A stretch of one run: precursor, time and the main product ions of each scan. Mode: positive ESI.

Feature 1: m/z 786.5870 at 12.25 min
x: [120.9636, 169.1287, 207.0245, 216.9252, 218.9149, 226.9524, 239.0773, 242.2940, 270.9828, 274.9636, 279.0895, 297.1398, 324.8922, 349.1870, 376.1753, 414.8448, 417.2452, 460.8732, 467.8042, 475.2895, 475.9658, 486.4315, 507.4221, 514.3192, 589.3534, 618.4396, 784.5721, 786.5851]
y: [124, 128, 151, 314, 131, 268, 133, 167, 179, 131, 128, 149, 147, 126, 291, 126, 142, 128, 158, 183, 137, 170, 140, 133, 126, 213, 470, 999]

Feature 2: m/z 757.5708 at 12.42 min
x: [162.9958, 191.1375, 195.0010, 221.0874, 226.9529, 322.8950, 329.2018, 336.8308, 336.9293, 355.0689, 412.9955, 416.0310, 420.8782, 421.4535, 434.9333, 545.8865, 554.8028, 638.9616, 645.4459, 646.4494, 689.5017, 690.4985, 691.4275, 691.5086, 692.5204, 753.5206, 755.2328, 757.5723]
y: [51, 65, 112, 66, 88, 50, 53, 55, 51, 48, 52, 49, 75, 53, 60, 48, 60, 51, 92, 93, 67, 61, 52, 117, 51, 59, 52, 999]

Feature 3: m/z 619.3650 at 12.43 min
x: [132.0119, 157.1260, 176.0658, 216.9222, 218.0828, 225.0123, 226.9491, 244.1598, 247.0134, 258.9327, 269.1560, 286.9175, 322.8645, 338.9868, 348.6552, 350.8040, 367.1265, 385.9066, 492.3981, 539.3480, 573.3606, 574.3923, 588.8887, 594.3962, 594.9052, 616.6002, 617.4664, 619.3674]
y: [102, 106, 129, 319, 123, 121, 98, 123, 116, 104, 116, 112, 121, 98, 112, 106, 159, 100, 123, 108, 188, 100, 112, 104, 112, 118, 190, 999]

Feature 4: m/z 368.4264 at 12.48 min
x: [132.1219, 134.0207, 134.9197, 137.1362, 159.9950, 162.0610, 162.9911, 176.0670, 184.1718, 184.1966, 184.8907, 241.0270, 245.0434, 310.1956, 311.2889, 312.3244, 313.1963, 315.8864, 324.3236, 324.3728, 350.3172, 366.3127, 366.7466, 368.4284]
y: [106, 117, 165, 112, 103, 53, 117, 114, 121, 128, 145, 134, 95, 101, 112, 88, 165, 114, 264, 139, 86, 99, 59, 999]

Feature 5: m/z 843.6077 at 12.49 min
x: [158.9607, 172.9583, 187.1274, 203.1330, 226.0847, 226.9525, 232.9784, 234.8940, 287.1472, 309.2125, 312.0445, 362.9229, 365.0620, 376.8466, 380.7505, 430.9098, 435.9673, 501.0077, 505.9544, 540.9201, 543.9527, 673.3632, 707.5276, 724.9296, 783.5826, 793.7981, 841.5828, 843.6116]
y: [151, 124, 128, 162, 172, 385, 116, 122, 118, 141, 101, 175, 109, 133, 124, 103, 111, 124, 128, 101, 103, 109, 111, 118, 183, 149, 133, 999]

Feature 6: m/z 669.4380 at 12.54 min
x: [87.0468, 90.9814, 134.0181, 158.9655, 175.0662, 175.9564, 215.1511, 216.9481, 226.9501, 239.0595, 241.0745, 269.9916, 294.9364, 297.1254, 316.6988, 362.9254, 368.9609, 390.9922, 397.9054, 401.7372, 420.9313, 475.4054, 570.8043, 620.9847, 631.3864, 666.6054, 667.4800, 669.4365]
y: [191, 144, 164, 144, 178, 186, 175, 150, 344, 164, 164, 158, 200, 153, 186, 486, 147, 153, 153, 139, 166, 158, 166, 166, 178, 142, 214, 999]

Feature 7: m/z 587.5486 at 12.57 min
x: [80.9516, 118.9732, 158.9654, 165.0120, 176.0681, 191.9463, 212.9928, 216.9178, 216.9451, 223.1286, 226.9511, 254.8954, 323.9817, 338.2001, 399.1751, 412.2284, 443.0006, 451.6998, 465.3552, 504.9652, 517.3336, 523.2556, 532.5044, 584.0549, 584.4537, 585.4460, 585.4920, 587.5491]
y: [97, 95, 199, 102, 167, 106, 94, 194, 116, 99, 201, 102, 116, 107, 102, 92, 114, 102, 95, 92, 90, 95, 102, 90, 95, 322, 106, 999]

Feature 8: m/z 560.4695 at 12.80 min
x: [125.8654, 139.0792, 151.0725, 183.0587, 187.0775, 190.9694, 286.9908, 287.9919, 302.2626, 310.3060, 320.2171, 329.3200, 351.3730, 380.2019, 398.4637, 411.2671, 428.2665, 457.2803, 478.4561, 515.3151, 517.3145, 551.3188, 557.4457, 557.9997, 558.4459, 558.5540]
y: [671, 500, 390, 468, 273, 359, 390, 531, 273, 336, 297, 195, 187, 320, 312, 242, 219, 320, 289, 258, 297, 351, 999, 336, 211, 406]

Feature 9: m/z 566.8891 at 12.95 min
x: [90.9782, 112.9941, 134.0179, 135.0070, 157.0835, 158.9644, 175.0318, 191.1813, 195.0571, 195.1016, 200.9480, 216.9245, 226.9493, 228.9475, 230.9853, 258.9644, 268.8427, 282.2751, 283.2921, 300.3101, 328.3364, 424.1590, 457.2767, 497.0226, 521.3381, 548.2572, 563.3336, 565.3399]
y: [162, 112, 105, 195, 101, 648, 120, 116, 107, 96, 96, 96, 999, 142, 173, 112, 120, 180, 125, 120, 110, 105, 107, 94, 120, 94, 105, 94]

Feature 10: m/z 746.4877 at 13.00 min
x: [86.0965, 87.0457, 88.0489, 132.9861, 175.0391, 176.0373, 184.9840, 230.9754, 269.9870, 304.9013, 434.0321, 482.1932, 495.2690, 496.2641, 515.7863, 551.3243, 552.3305, 554.4354, 573.3502, 604.5513, 607.3895, 608.3879, 663.4495, 664.4565, 665.4610, 685.4396, 686.4413, 744.1691]
y: [249, 175, 99, 120, 108, 115, 97, 122, 111, 106, 104, 101, 348, 295, 109, 653, 143, 106, 109, 99, 999, 260, 477, 238, 162, 258, 138, 109]

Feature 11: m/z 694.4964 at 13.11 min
x: [203.1267, 216.9187, 226.9510, 226.9816, 233.1754, 242.9684, 243.1698, 294.9367, 316.2106, 352.8969, 353.7888, 362.9202, 413.0680, 420.8903, 424.8761, 488.8773, 492.9848, 551.5073, 552.5107, 607.3926, 608.3945, 638.0722, 663.4517, 664.4555, 665.4601, 685.1271, 691.4556, 692.4575]
y: [138, 131, 278, 191, 126, 159, 149, 119, 142, 126, 124, 226, 163, 210, 138, 138, 208, 299, 264, 180, 292, 131, 999, 469, 240, 145, 219, 217]

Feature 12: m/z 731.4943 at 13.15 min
x: [158.9712, 164.0092, 200.9471, 226.9534, 258.9715, 274.8908, 286.0465, 298.0243, 316.0275, 362.9294, 388.8483, 394.8861, 396.1275, 452.8422, 474.9987, 582.8702, 589.5242, 592.5486, 593.5202, 615.7162, 685.4398, 686.4389, 687.4441, 688.4494, 711.4666, 724.1531, 728.4695, 729.0016]
y: [48, 50, 52, 319, 58, 48, 47, 48, 49, 86, 48, 52, 49, 59, 53, 50, 56, 52, 49, 52, 162, 999, 642, 119, 50, 59, 55, 82]

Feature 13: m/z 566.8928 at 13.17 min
x: [90.9790, 99.0780, 107.9694, 128.9557, 158.9646, 160.9745, 162.9986, 226.8892, 226.9538, 230.9376, 252.8750, 266.9042, 282.2665, 282.2932, 283.2559, 294.9470, 300.9657, 303.1527, 310.3055, 331.8441, 345.1530, 347.0280, 348.9378, 362.9258, 365.0122, 377.0585, 463.2700, 538.3381]
y: [245, 86, 69, 66, 731, 81, 74, 81, 999, 66, 96, 65, 66, 101, 73, 69, 68, 91, 172, 66, 103, 71, 83, 169, 73, 73, 73, 94]

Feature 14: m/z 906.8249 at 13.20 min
x: [164.0019, 216.2278, 226.9514, 227.9559, 242.2216, 244.2616, 246.2385, 292.8533, 294.9405, 313.2721, 327.0691, 356.8156, 362.9294, 363.9329, 415.0532, 430.9133, 431.9110, 498.9050, 556.8731, 566.8885, 577.9538, 634.8975, 663.4554, 692.9631, 702.8561, 741.2449, 762.5065, 838.8273]
y: [108, 115, 999, 134, 123, 134, 112, 117, 138, 114, 114, 110, 713, 254, 121, 562, 123, 399, 132, 238, 112, 166, 148, 110, 138, 150, 117, 140]

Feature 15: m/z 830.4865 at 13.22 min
x: [90.9795, 142.9411, 148.0871, 158.9652, 166.0963, 216.9194, 218.9175, 226.9516, 272.1115, 294.9368, 296.9261, 352.8964, 354.8993, 362.9243, 420.8855, 422.8820, 423.8475, 430.9116, 432.9033, 546.8147, 556.8649, 569.8632, 608.5773, 692.8417, 762.5009, 763.2504, 763.5067, 793.3857]
y: [111, 98, 123, 216, 96, 189, 178, 573, 101, 113, 113, 544, 100, 134, 231, 100, 98, 159, 96, 100, 115, 110, 101, 118, 999, 110, 413, 103]

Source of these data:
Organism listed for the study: Homo sapiens
Instrument: maXis
Study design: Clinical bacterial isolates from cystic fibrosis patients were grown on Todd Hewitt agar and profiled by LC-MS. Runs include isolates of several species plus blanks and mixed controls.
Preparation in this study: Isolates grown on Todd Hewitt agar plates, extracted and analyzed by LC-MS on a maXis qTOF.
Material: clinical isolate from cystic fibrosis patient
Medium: Todd Hewitt agar
Dataset: CF Strains Todd Hewitt Agar
Accession: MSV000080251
